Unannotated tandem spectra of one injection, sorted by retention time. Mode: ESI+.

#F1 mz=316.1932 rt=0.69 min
| m/z | rel. int. |
|---|---|
| 296.990 | 79 |
| 230.034 | 87 |
| 215.137 | 999 |
| 214.129 | 93 |
| 203.115 | 76 |
| 201.122 | 93 |
| 181.091 | 166 |
| 169.142 | 84 |
| 158.129 | 102 |
| 153.101 | 82 |
| 145.055 | 76 |
| 143.119 | 82 |
| 122.092 | 122 |
| 113.040 | 93 |
| 99.091 | 117 |
| 98.072 | 90 |
| 84.039 | 73 |
| 70.065 | 137 |

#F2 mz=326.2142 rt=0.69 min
| m/z | rel. int. |
|---|---|
| 292.023 | 64 |
| 265.063 | 61 |
| 248.136 | 93 |
| 225.101 | 73 |
| 214.126 | 315 |
| 213.125 | 999 |
| 202.045 | 76 |
| 197.128 | 99 |
| 190.034 | 82 |
| 153.133 | 73 |
| 146.031 | 55 |
| 144.978 | 131 |
| 136.033 | 87 |
| 130.056 | 61 |
| 129.102 | 87 |
| 116.072 | 64 |
| 86.097 | 96 |

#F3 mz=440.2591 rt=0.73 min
| m/z | rel. int. |
|---|---|
| 406.147 | 57 |
| 350.182 | 59 |
| 343.185 | 54 |
| 279.098 | 55 |
| 244.129 | 999 |
| 230.114 | 260 |
| 228.972 | 63 |
| 227.107 | 89 |
| 213.108 | 54 |
| 212.144 | 52 |
| 201.122 | 67 |
| 184.149 | 121 |
| 179.055 | 85 |
| 169.136 | 81 |
| 148.048 | 71 |
| 147.082 | 319 |
| 86.097 | 61 |
| 70.066 | 71 |

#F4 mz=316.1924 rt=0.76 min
| m/z | rel. int. |
|---|---|
| 281.179 | 79 |
| 273.884 | 90 |
| 216.143 | 108 |
| 215.138 | 999 |
| 214.126 | 76 |
| 209.088 | 151 |
| 203.097 | 131 |
| 181.099 | 151 |
| 176.091 | 84 |
| 173.126 | 84 |
| 173.059 | 73 |
| 171.119 | 73 |
| 156.009 | 99 |
| 145.078 | 87 |
| 103.051 | 122 |
| 86.099 | 131 |
| 74.059 | 93 |
| 69.072 | 73 |

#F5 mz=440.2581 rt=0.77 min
| m/z | rel. int. |
|---|---|
| 344.232 | 87 |
| 343.180 | 69 |
| 280.111 | 77 |
| 256.091 | 99 |
| 250.111 | 87 |
| 245.141 | 67 |
| 244.129 | 999 |
| 231.128 | 72 |
| 230.111 | 235 |
| 227.098 | 139 |
| 216.080 | 94 |
| 211.140 | 87 |
| 197.134 | 67 |
| 183.147 | 250 |
| 170.133 | 97 |
| 169.133 | 156 |
| 147.076 | 181 |
| 86.103 | 87 |

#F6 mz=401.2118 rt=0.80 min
| m/z | rel. int. |
|---|---|
| 303.148 | 190 |
| 302.134 | 999 |
| 301.190 | 79 |
| 254.157 | 119 |
| 218.909 | 79 |
| 211.133 | 91 |
| 205.081 | 153 |
| 197.127 | 119 |
| 187.075 | 82 |
| 183.112 | 108 |
| 173.093 | 226 |
| 169.133 | 241 |
| 165.070 | 116 |
| 155.081 | 187 |
| 127.086 | 224 |
| 72.081 | 93 |
| 71.068 | 88 |
| 70.066 | 586 |

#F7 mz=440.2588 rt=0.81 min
| m/z | rel. int. |
|---|---|
| 283.203 | 90 |
| 245.135 | 141 |
| 244.130 | 999 |
| 231.118 | 84 |
| 230.115 | 190 |
| 229.155 | 92 |
| 227.107 | 174 |
| 214.051 | 90 |
| 213.086 | 147 |
| 212.999 | 90 |
| 185.084 | 90 |
| 169.132 | 258 |
| 158.086 | 84 |
| 154.112 | 81 |
| 148.072 | 111 |
| 148.002 | 111 |
| 147.073 | 350 |
| 70.069 | 106 |

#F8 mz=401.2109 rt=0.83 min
| m/z | rel. int. |
|---|---|
| 334.183 | 111 |
| 303.135 | 148 |
| 302.137 | 999 |
| 291.893 | 71 |
| 284.116 | 79 |
| 215.135 | 92 |
| 205.081 | 307 |
| 195.147 | 69 |
| 173.093 | 92 |
| 169.132 | 389 |
| 157.078 | 98 |
| 156.081 | 119 |
| 155.084 | 145 |
| 148.062 | 161 |
| 143.119 | 82 |
| 127.093 | 135 |
| 107.902 | 132 |
| 70.068 | 230 |

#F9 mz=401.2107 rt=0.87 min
| m/z | rel. int. |
|---|---|
| 401.216 | 68 |
| 398.209 | 63 |
| 304.139 | 83 |
| 303.136 | 74 |
| 302.135 | 999 |
| 272.157 | 72 |
| 250.128 | 59 |
| 229.126 | 63 |
| 205.082 | 144 |
| 169.131 | 81 |
| 156.097 | 74 |
| 155.081 | 299 |
| 148.064 | 72 |
| 141.014 | 61 |
| 130.049 | 100 |
| 127.086 | 63 |
| 126.060 | 74 |
| 70.060 | 92 |

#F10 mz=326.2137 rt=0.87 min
| m/z | rel. int. |
|---|---|
| 258.115 | 53 |
| 250.139 | 67 |
| 249.061 | 56 |
| 214.128 | 165 |
| 213.124 | 999 |
| 190.039 | 62 |
| 183.147 | 84 |
| 163.029 | 56 |
| 152.054 | 90 |
| 116.069 | 73 |
| 116.000 | 112 |
| 98.060 | 207 |
| 87.099 | 98 |

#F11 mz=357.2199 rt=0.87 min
| m/z | rel. int. |
|---|---|
| 285.083 | 87 |
| 274.074 | 87 |
| 272.167 | 78 |
| 251.026 | 102 |
| 245.141 | 253 |
| 244.134 | 999 |
| 243.022 | 64 |
| 228.114 | 67 |
| 227.104 | 70 |
| 222.080 | 73 |
| 205.119 | 99 |
| 183.151 | 87 |
| 148.049 | 78 |
| 147.076 | 276 |
| 130.045 | 75 |
| 86.097 | 105 |
| 84.045 | 116 |
| 70.067 | 177 |

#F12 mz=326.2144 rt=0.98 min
| m/z | rel. int. |
|---|---|
| 214.124 | 166 |
| 213.125 | 999 |
| 213.045 | 72 |
| 209.063 | 70 |
| 205.074 | 82 |
| 195.147 | 72 |
| 185.084 | 101 |
| 177.090 | 63 |
| 169.132 | 80 |
| 155.159 | 68 |
| 116.074 | 94 |
| 110.071 | 72 |
| 70.064 | 101 |

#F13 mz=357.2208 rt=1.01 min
| m/z | rel. int. |
|---|---|
| 245.123 | 91 |
| 244.131 | 999 |
| 229.092 | 70 |
| 227.104 | 195 |
| 226.137 | 58 |
| 189.093 | 58 |
| 186.057 | 62 |
| 184.141 | 79 |
| 183.147 | 87 |
| 148.082 | 120 |
| 147.077 | 470 |
| 130.051 | 267 |
| 102.051 | 87 |
| 98.060 | 60 |
| 87.099 | 56 |
| 86.097 | 122 |
| 84.045 | 124 |
| 70.067 | 315 |

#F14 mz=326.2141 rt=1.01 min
| m/z | rel. int. |
|---|---|
| 285.062 | 63 |
| 259.058 | 83 |
| 256.133 | 55 |
| 215.135 | 89 |
| 214.124 | 151 |
| 213.123 | 999 |
| 183.143 | 89 |
| 172.046 | 63 |
| 166.063 | 73 |
| 160.056 | 78 |
| 159.026 | 97 |
| 155.080 | 65 |
| 149.106 | 78 |
| 136.078 | 65 |
| 116.072 | 65 |
| 86.097 | 81 |
| 70.067 | 216 |

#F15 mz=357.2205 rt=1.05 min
| m/z | rel. int. |
|---|---|
| 352.237 | 46 |
| 246.132 | 50 |
| 244.131 | 999 |
| 229.123 | 49 |
| 228.108 | 59 |
| 227.102 | 273 |
| 211.116 | 43 |
| 183.149 | 79 |
| 165.103 | 46 |
| 148.075 | 117 |
| 147.073 | 425 |
| 131.054 | 55 |
| 130.047 | 171 |
| 116.072 | 56 |
| 98.066 | 50 |
| 93.045 | 53 |
| 86.097 | 122 |
| 70.066 | 225 |

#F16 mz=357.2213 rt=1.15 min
| m/z | rel. int. |
|---|---|
| 339.177 | 45 |
| 269.147 | 49 |
| 245.141 | 65 |
| 244.130 | 999 |
| 227.104 | 160 |
| 199.111 | 39 |
| 198.133 | 39 |
| 183.142 | 69 |
| 148.118 | 39 |
| 147.077 | 291 |
| 134.041 | 56 |
| 130.050 | 284 |
| 116.069 | 90 |
| 109.030 | 49 |
| 101.074 | 39 |
| 86.097 | 45 |
| 84.073 | 46 |
| 70.066 | 45 |

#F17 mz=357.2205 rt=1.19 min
| m/z | rel. int. |
|---|---|
| 346.020 | 50 |
| 339.203 | 40 |
| 245.132 | 176 |
| 244.128 | 999 |
| 227.103 | 91 |
| 198.119 | 42 |
| 185.162 | 38 |
| 175.069 | 37 |
| 167.157 | 41 |
| 167.083 | 64 |
| 148.086 | 38 |
| 147.078 | 241 |
| 134.070 | 40 |
| 131.054 | 80 |
| 130.051 | 213 |
| 115.089 | 42 |
| 84.045 | 35 |
| 70.065 | 192 |

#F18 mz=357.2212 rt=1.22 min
| m/z | rel. int. |
|---|---|
| 245.137 | 134 |
| 244.130 | 999 |
| 229.160 | 95 |
| 227.106 | 358 |
| 205.101 | 81 |
| 199.138 | 61 |
| 198.127 | 79 |
| 183.154 | 72 |
| 166.120 | 76 |
| 165.103 | 64 |
| 147.077 | 534 |
| 140.010 | 72 |
| 130.052 | 363 |
| 100.071 | 62 |
| 86.097 | 89 |
| 84.085 | 64 |
| 84.045 | 76 |
| 70.066 | 288 |

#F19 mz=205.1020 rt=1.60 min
| m/z | rel. int. |
|---|---|
| 171.053 | 55 |
| 170.062 | 282 |
| 160.072 | 95 |
| 159.083 | 112 |
| 146.060 | 740 |
| 144.083 | 265 |
| 143.073 | 510 |
| 142.063 | 158 |
| 132.076 | 179 |
| 130.065 | 317 |
| 128.044 | 55 |
| 119.072 | 170 |
| 118.064 | 999 |
| 117.057 | 135 |
| 116.054 | 132 |
| 115.056 | 515 |
| 110.071 | 89 |
| 91.054 | 273 |

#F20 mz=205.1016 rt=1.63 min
| m/z | rel. int. |
|---|---|
| 199.120 | 93 |
| 197.030 | 85 |
| 170.059 | 239 |
| 159.096 | 107 |
| 146.061 | 689 |
| 144.081 | 701 |
| 143.074 | 999 |
| 142.065 | 288 |
| 132.081 | 190 |
| 130.064 | 195 |
| 128.065 | 144 |
| 119.067 | 149 |
| 118.066 | 816 |
| 117.058 | 447 |
| 115.055 | 699 |
| 105.067 | 88 |
| 91.061 | 98 |
| 90.044 | 98 |

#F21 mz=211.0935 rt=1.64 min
| m/z | rel. int. |
|---|---|
| 197.068 | 267 |
| 196.064 | 644 |
| 194.027 | 140 |
| 192.078 | 145 |
| 184.054 | 149 |
| 183.091 | 631 |
| 182.079 | 136 |
| 181.071 | 166 |
| 170.066 | 188 |
| 169.078 | 127 |
| 168.070 | 999 |
| 167.029 | 158 |
| 166.071 | 131 |
| 139.084 | 175 |
| 138.131 | 114 |
| 120.079 | 184 |
| 110.073 | 276 |
| 84.959 | 166 |

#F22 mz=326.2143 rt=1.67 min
| m/z | rel. int. |
|---|---|
| 267.050 | 95 |
| 257.154 | 73 |
| 221.122 | 76 |
| 215.144 | 81 |
| 214.127 | 221 |
| 213.123 | 999 |
| 210.967 | 76 |
| 195.076 | 103 |
| 191.011 | 73 |
| 183.152 | 86 |
| 181.100 | 73 |
| 180.063 | 84 |
| 172.044 | 70 |
| 117.081 | 70 |
| 116.072 | 167 |
| 98.060 | 89 |
| 86.095 | 254 |
| 70.061 | 84 |

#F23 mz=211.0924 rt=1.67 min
| m/z | rel. int. |
|---|---|
| 197.076 | 99 |
| 196.063 | 718 |
| 193.069 | 60 |
| 184.097 | 114 |
| 183.091 | 446 |
| 181.083 | 45 |
| 169.076 | 296 |
| 168.068 | 999 |
| 141.060 | 79 |
| 138.821 | 107 |
| 115.041 | 66 |
| 110.078 | 51 |
| 80.050 | 69 |

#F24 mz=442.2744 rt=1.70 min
| m/z | rel. int. |
|---|---|
| 244.130 | 147 |
| 233.065 | 17 |
| 231.115 | 74 |
| 230.114 | 999 |
| 226.129 | 19 |
| 213.086 | 193 |
| 212.101 | 21 |
| 211.142 | 16 |
| 186.187 | 17 |
| 185.163 | 146 |
| 173.130 | 48 |
| 169.132 | 40 |
| 147.077 | 54 |
| 133.063 | 76 |
| 128.108 | 16 |
| 86.095 | 84 |
| 72.081 | 18 |
| 70.066 | 84 |

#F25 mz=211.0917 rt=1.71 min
| m/z | rel. int. |
|---|---|
| 198.074 | 64 |
| 197.069 | 76 |
| 196.065 | 552 |
| 193.069 | 25 |
| 192.069 | 52 |
| 184.096 | 86 |
| 183.091 | 422 |
| 182.082 | 52 |
| 171.053 | 25 |
| 169.071 | 147 |
| 168.068 | 999 |
| 167.809 | 28 |
| 156.089 | 25 |
| 141.062 | 24 |
| 118.056 | 30 |
| 105.041 | 29 |
| 95.047 | 27 |
| 71.073 | 23 |

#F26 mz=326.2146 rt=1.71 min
| m/z | rel. int. |
|---|---|
| 294.075 | 71 |
| 217.112 | 61 |
| 215.144 | 65 |
| 214.135 | 140 |
| 213.124 | 999 |
| 211.142 | 75 |
| 209.091 | 63 |
| 190.034 | 109 |
| 183.149 | 261 |
| 183.061 | 67 |
| 166.063 | 103 |
| 159.074 | 63 |
| 120.079 | 61 |
| 116.069 | 251 |
| 110.071 | 71 |
| 98.060 | 57 |
| 86.097 | 75 |
| 70.068 | 314 |

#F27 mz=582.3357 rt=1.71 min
| m/z | rel. int. |
|---|---|
| 475.193 | 95 |
| 465.245 | 228 |
| 368.195 | 91 |
| 352.190 | 105 |
| 351.163 | 181 |
| 343.234 | 240 |
| 325.225 | 89 |
| 267.150 | 86 |
| 241.098 | 95 |
| 240.130 | 407 |
| 223.118 | 105 |
| 216.146 | 99 |
| 215.139 | 999 |
| 159.090 | 82 |
| 152.054 | 89 |
| 130.104 | 80 |
| 129.101 | 904 |
| 84.080 | 190 |

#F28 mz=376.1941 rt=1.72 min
| m/z | rel. int. |
|---|---|
| 312.194 | 999 |
| 295.169 | 194 |
| 294.184 | 198 |
| 263.103 | 132 |
| 249.162 | 135 |
| 240.144 | 149 |
| 239.134 | 381 |
| 229.157 | 225 |
| 221.122 | 177 |
| 218.099 | 121 |
| 213.120 | 201 |
| 206.087 | 128 |
| 199.111 | 166 |
| 181.091 | 333 |
| 165.070 | 139 |
| 149.018 | 121 |
| 102.057 | 132 |
| 86.097 | 309 |

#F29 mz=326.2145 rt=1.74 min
| m/z | rel. int. |
|---|---|
| 281.083 | 43 |
| 267.112 | 45 |
| 215.144 | 43 |
| 214.125 | 81 |
| 213.125 | 999 |
| 192.078 | 55 |
| 190.034 | 87 |
| 183.144 | 80 |
| 176.997 | 42 |
| 174.050 | 42 |
| 167.157 | 40 |
| 150.987 | 40 |
| 130.057 | 57 |
| 118.090 | 59 |
| 116.071 | 165 |
| 98.060 | 57 |
| 86.097 | 111 |
| 70.065 | 62 |

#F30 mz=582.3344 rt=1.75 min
| m/z | rel. int. |
|---|---|
| 536.323 | 159 |
| 475.207 | 119 |
| 465.236 | 152 |
| 423.180 | 186 |
| 368.201 | 152 |
| 351.179 | 166 |
| 337.173 | 135 |
| 283.257 | 112 |
| 241.144 | 217 |
| 240.131 | 237 |
| 239.152 | 257 |
| 239.044 | 112 |
| 238.116 | 122 |
| 230.102 | 190 |
| 226.127 | 122 |
| 215.143 | 999 |
| 130.107 | 115 |
| 129.103 | 752 |

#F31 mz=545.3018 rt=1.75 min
| m/z | rel. int. |
|---|---|
| 369.173 | 115 |
| 332.148 | 190 |
| 331.170 | 349 |
| 287.140 | 140 |
| 283.115 | 121 |
| 270.110 | 115 |
| 252.098 | 162 |
| 245.081 | 165 |
| 230.116 | 999 |
| 216.144 | 196 |
| 215.140 | 625 |
| 204.107 | 125 |
| 203.106 | 280 |
| 201.122 | 174 |
| 188.115 | 156 |
| 171.107 | 112 |
| 119.080 | 134 |
| 84.048 | 112 |

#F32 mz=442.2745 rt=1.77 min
| m/z | rel. int. |
|---|---|
| 326.212 | 62 |
| 245.128 | 100 |
| 244.131 | 999 |
| 231.114 | 179 |
| 230.114 | 899 |
| 229.157 | 70 |
| 227.105 | 132 |
| 213.099 | 225 |
| 212.104 | 69 |
| 197.131 | 112 |
| 185.164 | 58 |
| 173.127 | 186 |
| 169.130 | 165 |
| 147.074 | 663 |
| 130.049 | 171 |
| 86.096 | 313 |
| 71.065 | 70 |
| 70.067 | 195 |

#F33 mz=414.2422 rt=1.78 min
| m/z | rel. int. |
|---|---|
| 354.161 | 97 |
| 286.139 | 86 |
| 258.146 | 102 |
| 249.092 | 125 |
| 245.129 | 180 |
| 244.130 | 999 |
| 227.113 | 128 |
| 226.109 | 84 |
| 213.123 | 343 |
| 198.127 | 118 |
| 156.105 | 89 |
| 155.151 | 110 |
| 155.079 | 84 |
| 147.078 | 447 |
| 143.114 | 125 |
| 130.050 | 201 |
| 129.106 | 84 |
| 86.097 | 92 |

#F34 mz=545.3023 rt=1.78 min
| m/z | rel. int. |
|---|---|
| 331.166 | 208 |
| 317.195 | 97 |
| 316.189 | 416 |
| 314.143 | 97 |
| 298.188 | 116 |
| 285.152 | 123 |
| 252.096 | 127 |
| 231.112 | 145 |
| 230.115 | 949 |
| 216.142 | 217 |
| 215.140 | 999 |
| 213.089 | 123 |
| 203.106 | 140 |
| 202.119 | 193 |
| 195.079 | 234 |
| 181.064 | 160 |
| 169.132 | 123 |
| 74.059 | 121 |

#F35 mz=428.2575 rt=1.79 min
| m/z | rel. int. |
|---|---|
| 371.700 | 70 |
| 314.176 | 96 |
| 280.176 | 58 |
| 245.131 | 122 |
| 244.127 | 999 |
| 227.103 | 176 |
| 221.084 | 57 |
| 217.121 | 187 |
| 183.147 | 87 |
| 169.132 | 98 |
| 157.132 | 72 |
| 148.080 | 67 |
| 147.076 | 360 |
| 130.049 | 55 |
| 118.083 | 70 |
| 116.072 | 79 |
| 86.096 | 192 |
| 70.068 | 99 |

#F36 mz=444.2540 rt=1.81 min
| m/z | rel. int. |
|---|---|
| 331.216 | 58 |
| 329.192 | 49 |
| 280.165 | 48 |
| 245.131 | 154 |
| 244.131 | 999 |
| 230.115 | 353 |
| 229.127 | 48 |
| 227.107 | 276 |
| 213.099 | 59 |
| 201.122 | 62 |
| 197.130 | 164 |
| 174.134 | 61 |
| 173.128 | 249 |
| 169.135 | 121 |
| 147.075 | 577 |
| 130.052 | 93 |
| 86.097 | 153 |
| 70.061 | 57 |

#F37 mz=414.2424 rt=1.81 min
| m/z | rel. int. |
|---|---|
| 245.132 | 40 |
| 244.131 | 999 |
| 227.100 | 119 |
| 214.124 | 88 |
| 213.124 | 252 |
| 208.097 | 50 |
| 198.130 | 48 |
| 197.126 | 63 |
| 171.142 | 44 |
| 170.120 | 39 |
| 169.132 | 34 |
| 154.065 | 36 |
| 147.076 | 274 |
| 144.120 | 37 |
| 143.117 | 97 |
| 130.053 | 126 |
| 86.099 | 62 |
| 70.066 | 69 |

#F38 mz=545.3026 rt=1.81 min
| m/z | rel. int. |
|---|---|
| 331.164 | 210 |
| 316.186 | 183 |
| 313.153 | 208 |
| 298.171 | 129 |
| 231.121 | 172 |
| 230.114 | 708 |
| 216.143 | 207 |
| 215.141 | 999 |
| 213.086 | 112 |
| 212.100 | 131 |
| 209.092 | 103 |
| 199.105 | 229 |
| 195.080 | 183 |
| 181.097 | 99 |
| 171.111 | 122 |
| 169.134 | 131 |
| 119.082 | 298 |
| 70.067 | 112 |

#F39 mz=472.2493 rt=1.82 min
| m/z | rel. int. |
|---|---|
| 454.233 | 515 |
| 355.159 | 461 |
| 344.180 | 194 |
| 338.133 | 159 |
| 322.656 | 85 |
| 299.180 | 95 |
| 245.114 | 103 |
| 230.122 | 172 |
| 229.120 | 407 |
| 227.106 | 184 |
| 209.095 | 360 |
| 208.111 | 999 |
| 183.116 | 178 |
| 181.096 | 445 |
| 180.116 | 339 |
| 141.106 | 95 |
| 102.056 | 234 |
| 70.072 | 163 |

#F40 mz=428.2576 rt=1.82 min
| m/z | rel. int. |
|---|---|
| 324.169 | 70 |
| 315.166 | 90 |
| 314.167 | 78 |
| 246.153 | 55 |
| 244.130 | 999 |
| 229.154 | 165 |
| 227.098 | 97 |
| 226.114 | 68 |
| 218.118 | 83 |
| 217.121 | 209 |
| 215.138 | 92 |
| 185.128 | 132 |
| 181.094 | 172 |
| 174.084 | 68 |
| 168.057 | 68 |
| 157.133 | 83 |
| 147.075 | 424 |
| 70.067 | 65 |

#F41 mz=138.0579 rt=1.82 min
| m/z | rel. int. |
|---|---|
| 122.054 | 98 |
| 121.045 | 191 |
| 120.107 | 53 |
| 120.045 | 999 |
| 111.063 | 109 |
| 110.058 | 101 |
| 93.051 | 93 |
| 92.048 | 746 |
| 90.051 | 53 |
| 65.038 | 109 |

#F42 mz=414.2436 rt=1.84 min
| m/z | rel. int. |
|---|---|
| 342.696 | 16 |
| 255.133 | 18 |
| 246.134 | 30 |
| 245.132 | 95 |
| 244.129 | 999 |
| 227.102 | 119 |
| 214.126 | 38 |
| 213.122 | 135 |
| 198.128 | 22 |
| 171.117 | 20 |
| 147.075 | 417 |
| 143.121 | 161 |
| 130.053 | 90 |
| 116.064 | 19 |
| 115.089 | 23 |
| 86.097 | 95 |
| 84.037 | 25 |
| 70.067 | 96 |

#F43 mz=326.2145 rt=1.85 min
| m/z | rel. int. |
|---|---|
| 285.094 | 43 |
| 229.152 | 79 |
| 228.047 | 42 |
| 219.107 | 43 |
| 215.134 | 42 |
| 213.124 | 999 |
| 211.151 | 42 |
| 197.132 | 74 |
| 190.030 | 136 |
| 182.079 | 48 |
| 172.046 | 192 |
| 166.128 | 48 |
| 149.074 | 47 |
| 129.106 | 53 |
| 116.068 | 118 |
| 98.057 | 71 |
| 87.099 | 47 |
| 86.094 | 98 |

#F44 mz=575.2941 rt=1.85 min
| m/z | rel. int. |
|---|---|
| 429.215 | 237 |
| 428.217 | 999 |
| 331.163 | 677 |
| 323.173 | 179 |
| 298.137 | 133 |
| 246.128 | 133 |
| 245.128 | 785 |
| 244.139 | 161 |
| 234.109 | 211 |
| 230.115 | 131 |
| 226.120 | 470 |
| 218.135 | 408 |
| 217.130 | 876 |
| 216.095 | 214 |
| 198.121 | 231 |
| 187.102 | 194 |
| 120.081 | 375 |
| 98.060 | 216 |

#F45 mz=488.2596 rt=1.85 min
| m/z | rel. int. |
|---|---|
| 373.169 | 123 |
| 341.181 | 592 |
| 261.115 | 86 |
| 245.127 | 255 |
| 244.130 | 999 |
| 229.153 | 592 |
| 226.122 | 206 |
| 218.140 | 88 |
| 217.135 | 409 |
| 215.144 | 77 |
| 198.126 | 153 |
| 181.099 | 102 |
| 171.079 | 150 |
| 147.078 | 217 |
| 136.063 | 77 |
| 120.081 | 333 |
| 102.057 | 97 |
| 70.065 | 319 |

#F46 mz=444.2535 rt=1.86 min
| m/z | rel. int. |
|---|---|
| 251.144 | 299 |
| 250.159 | 123 |
| 245.141 | 179 |
| 244.129 | 999 |
| 231.102 | 557 |
| 230.119 | 231 |
| 227.104 | 381 |
| 215.137 | 182 |
| 214.110 | 176 |
| 201.121 | 164 |
| 197.126 | 123 |
| 195.032 | 117 |
| 185.166 | 249 |
| 173.129 | 129 |
| 147.080 | 211 |
| 100.071 | 126 |
| 86.095 | 308 |
| 70.066 | 149 |

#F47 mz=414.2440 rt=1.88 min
| m/z | rel. int. |
|---|---|
| 245.132 | 175 |
| 244.132 | 999 |
| 229.152 | 31 |
| 227.104 | 181 |
| 226.116 | 31 |
| 214.128 | 43 |
| 213.123 | 362 |
| 199.123 | 44 |
| 197.119 | 31 |
| 155.082 | 34 |
| 148.076 | 44 |
| 147.078 | 529 |
| 143.116 | 194 |
| 130.051 | 164 |
| 127.086 | 33 |
| 116.069 | 38 |
| 86.097 | 64 |
| 70.065 | 115 |

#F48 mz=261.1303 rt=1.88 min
| m/z | rel. int. |
|---|---|
| 210.134 | 57 |
| 204.973 | 68 |
| 190.101 | 57 |
| 188.109 | 112 |
| 159.093 | 54 |
| 155.083 | 220 |
| 154.076 | 274 |
| 153.064 | 118 |
| 148.048 | 49 |
| 147.042 | 178 |
| 137.083 | 66 |
| 136.078 | 317 |
| 119.049 | 134 |
| 107.050 | 999 |
| 105.047 | 52 |
| 98.060 | 129 |
| 82.064 | 55 |
| 70.065 | 128 |

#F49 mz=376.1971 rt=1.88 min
| m/z | rel. int. |
|---|---|
| 341.155 | 156 |
| 313.190 | 207 |
| 312.194 | 816 |
| 294.182 | 432 |
| 239.144 | 487 |
| 235.108 | 156 |
| 233.132 | 909 |
| 230.160 | 204 |
| 229.155 | 999 |
| 220.143 | 200 |
| 217.100 | 249 |
| 183.147 | 228 |
| 181.098 | 702 |
| 155.083 | 263 |
| 136.072 | 197 |
| 125.073 | 315 |
| 116.069 | 318 |
| 70.066 | 280 |

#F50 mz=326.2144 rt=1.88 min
| m/z | rel. int. |
|---|---|
| 282.124 | 42 |
| 262.124 | 40 |
| 247.053 | 41 |
| 229.261 | 49 |
| 229.154 | 118 |
| 215.137 | 91 |
| 213.124 | 999 |
| 190.034 | 69 |
| 185.128 | 44 |
| 150.072 | 42 |
| 146.028 | 55 |
| 144.051 | 42 |
| 136.088 | 48 |
| 116.069 | 44 |
| 88.107 | 40 |
| 86.097 | 109 |
| 71.073 | 44 |
| 70.066 | 123 |

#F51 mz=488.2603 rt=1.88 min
| m/z | rel. int. |
|---|---|
| 342.183 | 98 |
| 341.185 | 999 |
| 245.131 | 258 |
| 244.130 | 928 |
| 240.101 | 142 |
| 230.161 | 71 |
| 229.156 | 768 |
| 226.116 | 71 |
| 217.135 | 442 |
| 215.137 | 85 |
| 212.101 | 76 |
| 183.154 | 75 |
| 182.046 | 171 |
| 181.093 | 123 |
| 147.075 | 419 |
| 120.082 | 232 |
| 115.089 | 72 |
| 70.066 | 72 |

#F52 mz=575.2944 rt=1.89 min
| m/z | rel. int. |
|---|---|
| 575.286 | 102 |
| 429.221 | 320 |
| 428.213 | 999 |
| 332.166 | 118 |
| 331.164 | 442 |
| 314.135 | 133 |
| 261.128 | 129 |
| 245.131 | 416 |
| 244.139 | 108 |
| 234.106 | 168 |
| 227.110 | 132 |
| 226.121 | 146 |
| 218.134 | 180 |
| 217.133 | 680 |
| 198.125 | 188 |
| 121.085 | 141 |
| 120.078 | 343 |
| 115.085 | 115 |

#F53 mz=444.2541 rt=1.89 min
| m/z | rel. int. |
|---|---|
| 294.118 | 62 |
| 261.127 | 64 |
| 245.122 | 95 |
| 244.129 | 999 |
| 231.101 | 296 |
| 230.114 | 134 |
| 228.095 | 59 |
| 227.100 | 131 |
| 214.122 | 71 |
| 203.102 | 134 |
| 199.106 | 58 |
| 187.145 | 112 |
| 185.162 | 91 |
| 185.093 | 58 |
| 173.126 | 494 |
| 147.074 | 342 |
| 130.053 | 119 |
| 84.080 | 56 |

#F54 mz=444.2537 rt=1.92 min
| m/z | rel. int. |
|---|---|
| 324.915 | 58 |
| 288.170 | 49 |
| 263.106 | 55 |
| 245.121 | 102 |
| 244.130 | 999 |
| 231.099 | 132 |
| 230.116 | 62 |
| 227.101 | 106 |
| 212.084 | 50 |
| 209.128 | 54 |
| 202.123 | 65 |
| 201.125 | 64 |
| 173.127 | 354 |
| 169.138 | 59 |
| 147.075 | 384 |
| 130.051 | 135 |
| 128.108 | 48 |
| 70.067 | 137 |

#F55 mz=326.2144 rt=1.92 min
| m/z | rel. int. |
|---|---|
| 229.157 | 141 |
| 217.121 | 57 |
| 215.137 | 165 |
| 214.124 | 98 |
| 213.123 | 999 |
| 211.138 | 48 |
| 209.082 | 44 |
| 201.113 | 51 |
| 191.037 | 44 |
| 183.152 | 181 |
| 172.046 | 67 |
| 171.119 | 42 |
| 120.074 | 41 |
| 116.073 | 98 |
| 110.078 | 58 |
| 98.059 | 79 |
| 86.094 | 111 |
| 70.065 | 92 |

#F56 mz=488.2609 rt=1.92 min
| m/z | rel. int. |
|---|---|
| 342.180 | 116 |
| 341.181 | 754 |
| 324.166 | 143 |
| 263.071 | 115 |
| 246.042 | 92 |
| 245.128 | 304 |
| 244.132 | 937 |
| 230.155 | 188 |
| 229.153 | 999 |
| 217.132 | 227 |
| 197.131 | 81 |
| 195.109 | 124 |
| 182.046 | 258 |
| 167.085 | 134 |
| 147.076 | 240 |
| 129.066 | 121 |
| 120.081 | 243 |
| 70.066 | 162 |

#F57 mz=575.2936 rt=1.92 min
| m/z | rel. int. |
|---|---|
| 470.252 | 100 |
| 428.213 | 999 |
| 331.158 | 332 |
| 245.128 | 449 |
| 244.121 | 99 |
| 234.113 | 159 |
| 227.118 | 92 |
| 226.120 | 428 |
| 218.138 | 118 |
| 217.133 | 480 |
| 216.103 | 210 |
| 199.111 | 107 |
| 198.120 | 123 |
| 187.106 | 149 |
| 120.081 | 336 |
| 98.062 | 121 |
| 72.076 | 109 |
| 70.066 | 170 |

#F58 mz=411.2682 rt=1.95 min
| m/z | rel. int. |
|---|---|
| 312.200 | 17 |
| 296.112 | 16 |
| 255.052 | 15 |
| 238.099 | 15 |
| 229.105 | 21 |
| 215.125 | 20 |
| 214.127 | 134 |
| 213.124 | 999 |
| 201.118 | 15 |
| 199.141 | 25 |
| 198.114 | 15 |
| 171.151 | 78 |
| 167.116 | 15 |
| 135.091 | 15 |
| 116.075 | 110 |
| 98.060 | 19 |
| 72.079 | 30 |
| 70.066 | 162 |

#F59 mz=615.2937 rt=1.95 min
| m/z | rel. int. |
|---|---|
| 615.286 | 105 |
| 597.268 | 25 |
| 369.179 | 107 |
| 358.142 | 32 |
| 351.167 | 119 |
| 323.175 | 25 |
| 249.108 | 33 |
| 248.114 | 145 |
| 247.113 | 999 |
| 240.136 | 89 |
| 222.125 | 53 |
| 209.093 | 67 |
| 205.102 | 32 |
| 181.098 | 47 |
| 150.059 | 58 |
| 129.103 | 52 |
| 84.081 | 26 |
| 70.068 | 23 |

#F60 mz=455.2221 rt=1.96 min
| m/z | rel. int. |
|---|---|
| 355.154 | 77 |
| 333.671 | 108 |
| 309.174 | 69 |
| 297.133 | 77 |
| 285.116 | 99 |
| 263.127 | 71 |
| 244.133 | 101 |
| 234.123 | 77 |
| 225.111 | 77 |
| 216.142 | 138 |
| 215.140 | 999 |
| 197.156 | 82 |
| 195.077 | 220 |
| 182.096 | 73 |
| 180.069 | 86 |
| 136.076 | 75 |
| 120.079 | 73 |
| 84.043 | 77 |

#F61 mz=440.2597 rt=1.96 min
| m/z | rel. int. |
|---|---|
| 327.165 | 162 |
| 326.211 | 164 |
| 308.162 | 144 |
| 245.144 | 112 |
| 230.116 | 221 |
| 229.154 | 194 |
| 213.091 | 249 |
| 212.105 | 999 |
| 211.144 | 194 |
| 196.063 | 198 |
| 183.151 | 182 |
| 181.095 | 192 |
| 171.083 | 110 |
| 169.141 | 89 |
| 167.087 | 162 |
| 125.071 | 130 |
| 116.076 | 110 |
| 86.091 | 91 |

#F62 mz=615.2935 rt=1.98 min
| m/z | rel. int. |
|---|---|
| 615.285 | 81 |
| 386.165 | 57 |
| 370.179 | 43 |
| 369.179 | 85 |
| 368.162 | 54 |
| 358.150 | 55 |
| 351.167 | 117 |
| 258.113 | 89 |
| 249.108 | 75 |
| 248.115 | 100 |
| 247.112 | 999 |
| 240.133 | 203 |
| 229.154 | 109 |
| 222.127 | 101 |
| 205.101 | 91 |
| 181.101 | 44 |
| 150.061 | 58 |
| 129.102 | 98 |

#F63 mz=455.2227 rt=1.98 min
| m/z | rel. int. |
|---|---|
| 338.146 | 51 |
| 301.191 | 44 |
| 292.127 | 74 |
| 245.114 | 55 |
| 244.127 | 58 |
| 225.121 | 43 |
| 223.108 | 45 |
| 216.141 | 52 |
| 215.139 | 999 |
| 213.089 | 71 |
| 211.145 | 92 |
| 195.073 | 52 |
| 183.153 | 45 |
| 181.098 | 140 |
| 173.051 | 54 |
| 169.135 | 157 |
| 167.080 | 55 |
| 130.042 | 46 |

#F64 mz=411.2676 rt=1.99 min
| m/z | rel. int. |
|---|---|
| 300.174 | 40 |
| 260.209 | 54 |
| 244.165 | 52 |
| 239.133 | 40 |
| 215.141 | 38 |
| 214.126 | 108 |
| 213.122 | 999 |
| 209.092 | 46 |
| 187.102 | 37 |
| 186.101 | 39 |
| 181.096 | 37 |
| 171.149 | 188 |
| 169.130 | 62 |
| 167.083 | 46 |
| 152.090 | 37 |
| 134.071 | 37 |
| 116.072 | 117 |
| 72.082 | 40 |

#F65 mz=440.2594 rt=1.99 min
| m/z | rel. int. |
|---|---|
| 327.165 | 352 |
| 325.196 | 104 |
| 310.140 | 160 |
| 309.146 | 120 |
| 230.117 | 142 |
| 229.157 | 250 |
| 227.103 | 105 |
| 213.091 | 376 |
| 212.105 | 999 |
| 211.144 | 286 |
| 196.064 | 170 |
| 195.078 | 130 |
| 184.142 | 132 |
| 183.148 | 182 |
| 171.079 | 104 |
| 167.082 | 109 |
| 86.097 | 177 |
| 70.067 | 104 |

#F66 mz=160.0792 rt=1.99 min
| m/z | rel. int. |
|---|---|
| 145.055 | 641 |
| 144.046 | 367 |
| 142.069 | 245 |
| 132.081 | 358 |
| 131.069 | 226 |
| 130.064 | 254 |
| 119.082 | 254 |
| 118.067 | 999 |
| 117.066 | 254 |
| 116.977 | 189 |
| 116.058 | 377 |
| 115.057 | 236 |
| 105.048 | 320 |
| 95.052 | 254 |
| 91.051 | 283 |
| 90.038 | 217 |
| 77.037 | 905 |
| 75.022 | 292 |

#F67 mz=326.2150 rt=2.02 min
| m/z | rel. int. |
|---|---|
| 321.198 | 22 |
| 229.161 | 104 |
| 223.123 | 17 |
| 215.139 | 100 |
| 214.123 | 103 |
| 213.124 | 999 |
| 190.033 | 60 |
| 185.173 | 17 |
| 184.149 | 28 |
| 183.150 | 80 |
| 180.047 | 17 |
| 152.054 | 22 |
| 144.089 | 22 |
| 116.071 | 174 |
| 96.082 | 21 |
| 86.097 | 82 |
| 84.045 | 30 |
| 70.067 | 98 |

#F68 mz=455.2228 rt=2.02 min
| m/z | rel. int. |
|---|---|
| 425.343 | 32 |
| 292.135 | 30 |
| 245.125 | 30 |
| 241.084 | 51 |
| 229.153 | 39 |
| 216.147 | 132 |
| 215.139 | 999 |
| 213.085 | 107 |
| 211.141 | 43 |
| 209.097 | 26 |
| 197.131 | 63 |
| 195.077 | 105 |
| 181.098 | 34 |
| 169.129 | 36 |
| 168.081 | 35 |
| 167.082 | 64 |
| 102.055 | 58 |
| 70.067 | 112 |

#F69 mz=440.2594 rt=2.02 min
| m/z | rel. int. |
|---|---|
| 327.169 | 302 |
| 326.208 | 99 |
| 310.143 | 144 |
| 244.162 | 184 |
| 230.117 | 227 |
| 229.154 | 390 |
| 213.100 | 189 |
| 212.102 | 999 |
| 211.143 | 490 |
| 196.062 | 319 |
| 195.079 | 127 |
| 184.108 | 239 |
| 183.148 | 260 |
| 181.098 | 114 |
| 169.130 | 121 |
| 167.083 | 214 |
| 86.098 | 123 |
| 70.067 | 124 |

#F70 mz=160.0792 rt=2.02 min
| m/z | rel. int. |
|---|---|
| 160.076 | 999 |
| 158.060 | 58 |
| 145.050 | 43 |
| 144.043 | 27 |
| 143.058 | 41 |
| 142.069 | 21 |
| 140.048 | 50 |
| 133.052 | 34 |
| 130.064 | 29 |
| 119.068 | 31 |
| 118.061 | 95 |
| 117.060 | 226 |
| 115.050 | 65 |
| 105.068 | 36 |
| 95.048 | 34 |
| 78.044 | 23 |
| 77.040 | 37 |

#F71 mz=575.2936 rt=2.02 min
| m/z | rel. int. |
|---|---|
| 430.228 | 94 |
| 429.219 | 334 |
| 428.213 | 999 |
| 331.157 | 702 |
| 323.171 | 96 |
| 314.127 | 166 |
| 245.130 | 307 |
| 243.134 | 158 |
| 230.109 | 141 |
| 226.120 | 438 |
| 218.140 | 176 |
| 217.132 | 684 |
| 215.145 | 195 |
| 211.143 | 96 |
| 195.109 | 119 |
| 120.078 | 237 |
| 115.086 | 117 |
| 98.062 | 106 |

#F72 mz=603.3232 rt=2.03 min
| m/z | rel. int. |
|---|---|
| 504.242 | 101 |
| 489.230 | 42 |
| 407.192 | 97 |
| 360.193 | 91 |
| 343.181 | 56 |
| 326.166 | 85 |
| 261.120 | 139 |
| 245.135 | 184 |
| 244.130 | 999 |
| 233.127 | 105 |
| 229.145 | 58 |
| 227.105 | 60 |
| 215.131 | 45 |
| 197.129 | 240 |
| 169.132 | 152 |
| 147.074 | 130 |
| 136.077 | 60 |
| 130.049 | 41 |

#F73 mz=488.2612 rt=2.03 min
| m/z | rel. int. |
|---|---|
| 374.656 | 127 |
| 342.180 | 140 |
| 341.184 | 894 |
| 246.133 | 121 |
| 245.131 | 655 |
| 244.134 | 999 |
| 229.108 | 195 |
| 227.103 | 124 |
| 226.117 | 202 |
| 218.141 | 133 |
| 217.135 | 714 |
| 215.137 | 195 |
| 213.137 | 130 |
| 201.125 | 195 |
| 197.116 | 124 |
| 195.103 | 136 |
| 187.106 | 121 |
| 120.085 | 344 |

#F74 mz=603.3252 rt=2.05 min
| m/z | rel. int. |
|---|---|
| 504.247 | 52 |
| 407.195 | 108 |
| 360.187 | 42 |
| 342.188 | 26 |
| 261.123 | 86 |
| 245.132 | 142 |
| 244.131 | 999 |
| 233.128 | 86 |
| 227.107 | 51 |
| 226.116 | 25 |
| 198.129 | 44 |
| 197.127 | 243 |
| 169.135 | 123 |
| 148.076 | 17 |
| 147.077 | 107 |
| 136.078 | 38 |
| 71.068 | 24 |
| 70.065 | 25 |

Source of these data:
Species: Pseudomonas aeruginosa
Instrument: microTOF LC
Preparation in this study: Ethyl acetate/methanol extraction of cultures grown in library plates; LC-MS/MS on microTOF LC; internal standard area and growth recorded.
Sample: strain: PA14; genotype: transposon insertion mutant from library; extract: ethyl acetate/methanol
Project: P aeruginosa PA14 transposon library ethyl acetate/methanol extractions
